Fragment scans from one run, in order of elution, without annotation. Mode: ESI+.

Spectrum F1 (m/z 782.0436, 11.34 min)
strong (>30%): 481.214 482.204
medium (5-30%): 424.165 464.255 483.195 507.310
weak (<5%): 264.116 265.117 266.142 294.120 310.194 340.172 366.241 418.094 422.139 425.146 436.151 440.142 441.160 449.198 450.260 454.140 463.085 465.252 466.174 497.301 656.522 762.435 763.264 763.580 764.598 779.473 780.324

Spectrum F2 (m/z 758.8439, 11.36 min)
strong (>30%): 333.023 368.794 443.087 448.132 501.197 502.161 723.116 739.001 739.434 740.431 741.440 742.249
medium (5-30%): 350.929 367.960 394.854 412.147 429.069 475.210 476.112 480.214 483.901 504.144 508.237 529.308 547.185 571.317 595.148 632.054 639.144 691.836 699.463 715.457 723.522 725.157 728.341 756.576

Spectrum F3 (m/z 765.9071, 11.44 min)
strong (>30%): 424.182 465.224 466.230
medium (5-30%): 425.171 438.230 440.157 467.202 491.267
weak (<5%): 276.189 324.190 342.173 406.160 422.204 423.135 426.150 441.135 448.272 449.162 450.257 454.114 468.220 479.147 492.239 507.233 508.208 575.259 714.928 745.511 746.510 747.475 748.452 759.581 761.342 762.307 763.362 763.563

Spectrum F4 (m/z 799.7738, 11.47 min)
strong (>30%): 470.198 482.217
medium (5-30%): 471.144 483.186 781.587 797.631
weak (<5%): 409.243 464.106 480.271 481.150 484.254 537.179 543.074 618.192 649.213 673.415 691.087 700.307 718.064 737.478 738.549 762.252 763.498 779.554 780.529 782.471 782.734 783.397

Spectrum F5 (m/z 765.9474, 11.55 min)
strong (>30%): 465.143 466.204
medium (5-30%): 424.133 425.168 438.057 440.201 467.154 479.094 491.333 493.270 636.308 683.351 721.476 724.622 730.393 746.501 747.484 748.479 749.201
weak (<5%): 324.090 354.834 397.954 441.079 449.094 451.923 456.210 468.363 507.214 579.147 596.507 678.522 684.803 705.362 725.068 735.272 763.398

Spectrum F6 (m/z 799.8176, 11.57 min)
strong (>30%): 470.198 471.134 482.186 781.574 782.563
medium (5-30%): 439.272 457.981 472.190 473.013 476.897 483.153 497.098 543.283 544.068 626.452 652.554 670.413 675.462 693.218 700.422 718.246 718.441 737.507 738.304 739.298 741.151 750.482 751.090 754.364 755.316 766.460 780.528 783.400 783.575 794.493 797.608

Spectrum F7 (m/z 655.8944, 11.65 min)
strong (>30%): 375.128 376.134 393.105 638.405
medium (5-30%): 251.023 377.163 378.182 394.100 636.339 639.415
weak (<5%): 209.002 213.021 235.129 235.979 249.067 250.093 252.036 253.007 255.082 267.029 269.067 283.044 291.088 292.076 307.120 325.080 340.959 399.979 439.171 474.147 482.212 531.262 533.305 594.292 620.290 637.370

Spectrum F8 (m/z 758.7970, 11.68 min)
strong (>30%): 313.015 501.260 599.430 641.177 738.478 739.546 740.459 741.459
medium (5-30%): 314.132 343.118 344.127 382.992 405.054 442.993 445.076 475.264 479.092 495.201 502.145 503.096 534.232 536.266 597.246 598.277 603.222 637.206 677.399 678.991 684.292 711.308 720.390 721.399 722.445 724.293 741.014 753.467

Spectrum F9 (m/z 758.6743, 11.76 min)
strong (>30%): 313.141 475.171 501.236 502.166 599.531 641.225 738.536 740.437 741.429
medium (5-30%): 241.036 333.973 391.147 393.115 431.092 444.953 486.969 496.177 500.053 541.441 551.447 575.225 594.294 598.414 633.551 639.168 640.199 642.397 645.301 700.400 723.391 725.804 726.505 738.053 739.471 742.507 756.380

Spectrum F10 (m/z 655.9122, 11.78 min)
strong (>30%): 639.424
medium (5-30%): 375.077 380.107 382.182 621.365 636.517 637.318 638.393
weak (<5%): 213.029 232.803 252.116 283.145 311.116 339.022 394.055 398.112 399.122 400.058 413.928 417.897 437.863 444.026 457.085 497.179 525.178 531.366 551.242 565.147 571.958 573.050 577.365 609.397 611.264 620.354 621.519 636.179

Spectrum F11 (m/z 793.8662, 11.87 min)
strong (>30%): 448.120 478.210 537.268 710.293 711.298 713.271 763.493 764.823 774.435 775.337 775.547 776.498 777.579
medium (5-30%): 399.084 414.152 421.117 449.079 462.156 463.087 465.116 466.099 493.168 495.118 496.200 538.276 567.104 704.223 712.272 734.695 753.356 757.659 758.319 763.733 764.442 765.474 774.114

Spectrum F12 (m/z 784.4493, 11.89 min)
strong (>30%): 501.222 764.379 765.551 766.543 767.350 781.954 782.651
medium (5-30%): 427.130 452.171 482.072 483.125 484.110 506.272 527.256 530.269 567.963 599.322 603.805 637.334 645.558 661.195 693.492 701.135 702.274 722.233 726.452 737.355 739.270 748.488 749.446 750.443 752.478 764.541 766.238 768.568 781.200

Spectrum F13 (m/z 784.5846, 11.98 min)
strong (>30%): 482.214 527.268 764.541 765.467 766.488 767.548 782.579
medium (5-30%): 282.897 369.077 375.178 399.116 405.004 434.928 467.130 483.169 497.085 501.087 502.115 503.085 505.280 526.357 580.475 630.178 641.303 649.454 660.366 665.360 687.413 697.565 701.342 737.320 739.333 746.566 754.538 765.642 767.198

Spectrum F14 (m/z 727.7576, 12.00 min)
strong (>30%): 395.046 427.112
medium (5-30%): 320.834 376.963 396.137 396.965 409.213 413.066 428.107 436.178 475.166 644.124 683.328 691.179 692.486 695.460 696.293 708.388 709.460 710.395 710.688 711.444 711.618
weak (<5%): 240.928 318.116 338.053 422.954 443.175 452.148 469.104 529.334 531.204 603.256 635.491 655.368 708.614

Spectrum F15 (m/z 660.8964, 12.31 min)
strong (>30%): 380.139
medium (5-30%): 381.138 382.186
weak (<5%): 189.053 266.040 342.115 359.172 360.155 364.039 378.070 379.272 383.175 404.084 433.292 457.053 478.899 519.053 579.276 581.113 581.330 601.365 641.185 642.383 643.348

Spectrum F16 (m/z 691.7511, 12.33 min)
strong (>30%): 438.052 609.210 672.427 673.347 674.518
medium (5-30%): 235.902 335.884 374.055 389.221 395.100 412.949 420.894 465.113 466.123 508.216 518.282 519.132 536.116 547.255 549.355 550.427 563.431 603.085 617.201 624.347 630.350 653.303 655.309 656.409 657.258 658.475 660.220 673.631 675.245 675.505 676.329

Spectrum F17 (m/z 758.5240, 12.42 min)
strong (>30%): 475.166 501.188 599.411
medium (5-30%): 281.992 315.184 315.907 327.055 359.153 414.972 418.252 430.204 443.269 463.082 476.049 479.076 500.269 502.089 502.297 503.141 576.334 577.463 597.322 600.381 614.537 697.261 712.377 721.366 722.556 726.481 738.374 738.739 739.437 740.349 741.271 741.518 756.298

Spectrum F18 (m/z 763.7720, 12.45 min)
strong (>30%): 505.144 721.422 744.508 745.522 746.493
medium (5-30%): 335.897 410.929 421.086 435.241 450.210 463.106 478.175 481.056 482.030 493.303 507.177 527.068 550.316 565.084 575.222 619.203 620.250 677.303 682.150 692.320 703.477 715.584 717.478 719.421 720.436 726.368 727.566 728.493 729.412 744.231 747.596

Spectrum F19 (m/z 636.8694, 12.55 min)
strong (>30%): 380.129
medium (5-30%): 381.114 382.175
weak (<5%): 318.942 339.100 383.152 464.127 465.124 491.148 519.098 577.366 578.434 599.256 600.285 602.388 605.530 606.386 617.287 618.301 620.270

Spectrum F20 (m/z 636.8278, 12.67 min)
strong (>30%): 380.158
medium (5-30%): 381.139 382.123 617.374 618.371 619.354 620.333
weak (<5%): 225.928 279.030 292.988 318.001 319.077 321.162 337.112 339.041 340.139 350.991 357.209 369.087 375.070 380.912 383.223 431.084 437.150 443.053 449.186 463.143 465.210 491.174 493.244 505.317 532.152 538.241 554.411 591.217 592.409

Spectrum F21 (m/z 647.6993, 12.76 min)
strong (>30%): 385.045 441.088 442.090 591.282 592.293
medium (5-30%): 234.889 235.974 277.045 290.911 295.021 303.049 328.965 330.062 346.988 351.053 392.086 401.835 422.868 475.177 479.194 505.143 532.169 535.071 536.169 565.055 565.359 565.930 593.360 602.261 611.258 613.309 628.415 629.061 629.385 630.531 631.213

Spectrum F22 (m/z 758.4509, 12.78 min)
strong (>30%): 475.171 501.226 599.398
medium (5-30%): 321.115 345.121 346.081 396.147 405.082 476.159 477.169 478.108 500.112 502.177 503.274 574.435 577.416 578.413 585.324 600.363 648.301 653.255 682.405 683.450 685.410 711.397 720.441 721.325 722.391 723.324 724.316 738.482 739.385 740.404 741.493 741.640 756.443

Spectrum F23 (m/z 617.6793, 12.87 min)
strong (>30%): 341.209 360.137 380.129 393.007 429.210 450.976 485.148 529.245 536.999 570.553 597.773 598.535 599.368 600.209
medium (5-30%): 235.991 241.147 242.928 252.928 319.000 320.116 334.016 355.022 358.865 361.970 377.294 392.479 502.302 511.097 518.084 530.209 534.461 535.093 547.203 555.569 562.522 580.303

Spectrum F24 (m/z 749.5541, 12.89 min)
strong (>30%): 709.321
medium (5-30%): 731.448 732.506 747.437
weak (<5%): 315.000 338.183 412.104 432.004 440.042 454.272 463.310 468.161 469.135 489.178 491.234 492.100 493.408 507.214 594.442 622.149 630.359 639.335 666.304 673.512 687.442 688.403 689.337 702.363 712.458 713.435 714.302 714.679 729.501 730.365 730.623 733.406

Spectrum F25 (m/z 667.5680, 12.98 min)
strong (>30%): 265.067 294.117 380.088 381.118 382.104 631.414 633.309 648.497 649.387 650.590 651.401
medium (5-30%): 216.053 254.023 256.111 265.928 266.213 277.092 305.834 363.054 380.298 395.109 411.241 428.163 452.928 463.090 481.234 504.022 568.482 583.369 584.208 585.036 586.364 621.159 621.503 623.372 632.350

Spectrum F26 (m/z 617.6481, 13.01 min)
strong (>30%): 319.959 321.141 324.928 413.116 491.061 497.242 504.236 507.127 532.303 535.074 537.163 557.428 558.210 598.266 598.425 599.256
medium (5-30%): 253.053 256.804 274.991 318.086 334.920 335.897 346.148 359.053 364.991 387.292 393.991 398.179 415.022 422.147 494.054 521.241 544.280 556.259 560.178 600.179

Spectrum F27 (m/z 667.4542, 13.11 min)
strong (>30%): 283.115 309.143
medium (5-30%): 284.137 310.126
weak (<5%): 219.085 281.163 285.063 311.125 311.270 312.280 314.087 340.110 358.161 381.157 384.244 385.070 409.049 410.044 496.085 500.053 501.059 502.133 579.522 582.997 584.112 623.341 631.394 633.204 647.365 648.456 649.727 650.485 651.595

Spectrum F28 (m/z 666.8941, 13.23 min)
strong (>30%): 283.131 309.150 631.391 647.474
medium (5-30%): 190.928 255.897 281.179 284.189 285.105 304.872 310.170 311.104 345.084 348.958 352.957 353.139 381.135 383.075 391.090 400.084 407.054 410.117 449.100 463.122 471.141 507.253 508.054 528.084 593.332 605.147 623.303 629.408 648.317 648.580 649.331 650.503

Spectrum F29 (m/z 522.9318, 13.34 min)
strong (>30%): 270.182 298.225
medium (5-30%): 271.178 299.223
weak (<5%): 268.139 271.283 272.093 296.208 300.278

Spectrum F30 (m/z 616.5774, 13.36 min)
strong (>30%): 309.166 360.114
medium (5-30%): 281.186 282.200 283.160 300.130 310.144 318.149 330.022 330.984 359.031 360.259 361.107 512.335 597.391 598.524 599.291 599.518 600.451
weak (<5%): 203.116 265.021 269.116 270.274 292.087 319.091 320.216 335.008 337.148 361.900 395.148 422.272 426.992 457.334 502.273 519.241 555.248

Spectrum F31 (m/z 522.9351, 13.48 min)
strong (>30%): 270.144 298.122
medium (5-30%): 214.929 271.270 299.098 299.323 300.022 338.991 429.905 441.209 477.431
weak (<5%): 228.114 271.029 296.147 446.022 501.080

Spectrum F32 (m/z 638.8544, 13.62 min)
strong (>30%): 283.062 283.309 310.928 312.178 313.120 322.022 338.897 343.078 346.019 376.899 379.178 383.077 429.334 449.084 460.960 557.222 558.087 564.303 579.258 580.491 593.289 594.221 603.247 619.286 620.466
medium (5-30%): 297.117 335.053 356.897 382.022 412.015 509.240 532.211 555.240 591.459 592.365 601.319

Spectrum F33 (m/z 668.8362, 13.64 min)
strong (>30%): 283.191 311.143 312.119 490.334 527.175
medium (5-30%): 284.053 331.103 332.031 338.959 364.113 394.928 412.084 425.209 434.928 443.033 445.030 456.147 463.334 497.199 497.992 521.197 555.273 558.287 559.585 576.522 583.053 585.335 586.368 602.303 607.272 633.335 635.459 639.364 640.210 649.116 650.399

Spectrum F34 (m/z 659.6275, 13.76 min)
strong (>30%): 601.353 602.393
medium (5-30%): 449.092 489.266 527.069 588.415 603.347 620.406 641.322 642.381
weak (<5%): 280.897 291.022 348.970 377.974 379.053 380.053 404.182 414.303 434.179 446.088 449.959 459.278 503.306 515.023 576.234 577.066 578.059 614.163 621.797 622.502 623.397 625.368 627.122 640.468 640.616 643.456

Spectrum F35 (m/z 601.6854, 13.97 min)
strong (>30%): 343.053 495.180 521.231 555.053 557.308 585.616
medium (5-30%): 245.022 249.991 299.710 332.928 333.153 346.179 349.074 363.178 388.115 419.083 490.056 518.191 556.143 557.484 572.399 583.397 584.304
weak (<5%): 493.323

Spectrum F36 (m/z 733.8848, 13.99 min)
strong (>30%): 344.084 421.131 429.116 604.272 646.947 650.333 653.306 665.606 714.460
medium (5-30%): 310.775 341.835 419.023 433.675 452.928 467.022 479.366 483.116 501.272 543.054 548.459 552.352 561.334 577.056 583.085 589.189 602.116 603.513 616.116 633.272 633.992 670.900 675.451 687.277 689.335 700.397 716.247

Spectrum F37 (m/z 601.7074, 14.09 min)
strong (>30%): 288.918 344.903 521.061 582.389 583.472
medium (5-30%): 318.960 319.149 333.991 343.989 368.116 439.083 457.212 475.335 501.083 535.428 554.272 584.411
weak (<5%): 290.017 306.074 345.923

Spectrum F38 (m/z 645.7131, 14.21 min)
strong (>30%): 581.325
medium (5-30%): 235.991 301.038 316.992 332.978 391.274 392.178 395.116 431.032 463.146 475.130 481.057 483.209 519.329 540.179 565.127 581.663 582.336 583.363 590.148 593.490 601.305
weak (<5%): 303.032 306.990 347.053 365.836 366.304 374.895 403.959 421.896 489.065 493.333 534.116 564.244 608.180 632.366

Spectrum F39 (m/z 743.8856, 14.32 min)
strong (>30%): 543.196 544.220
medium (5-30%): 462.994 499.111 515.192 517.187 545.240 572.213 573.247 663.452 664.273
weak (<5%): 299.866 343.011 344.133 353.013 409.022 465.184 476.178 477.867 500.097 505.053 516.186 529.334 564.553 571.241 591.272 657.459 664.516 672.522 673.491 687.490 697.053 699.463 700.584 725.743 727.651

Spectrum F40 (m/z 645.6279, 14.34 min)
strong (>30%): 222.897 302.928 317.303 365.241 377.209 390.951 399.990 415.991 475.155 489.023 511.178 526.209 532.054 535.152 537.521 544.303 558.272 559.368 565.124 565.427 581.326 587.147 590.383 600.257 611.188 627.350
medium (5-30%): 214.272 228.116 348.177 489.327 537.094 545.266 559.022 570.304 583.355 599.397

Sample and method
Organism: Fungi
Instrument: amaZon X
Preparation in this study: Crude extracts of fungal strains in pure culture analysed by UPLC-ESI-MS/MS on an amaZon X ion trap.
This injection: method: UPLC-ESI-MS/MS, amaZon X; material: crude extract of pure fungal culture; setting: root endosphere isolate
Title: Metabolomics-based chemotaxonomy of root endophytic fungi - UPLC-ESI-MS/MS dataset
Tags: Endophytes, Fungi
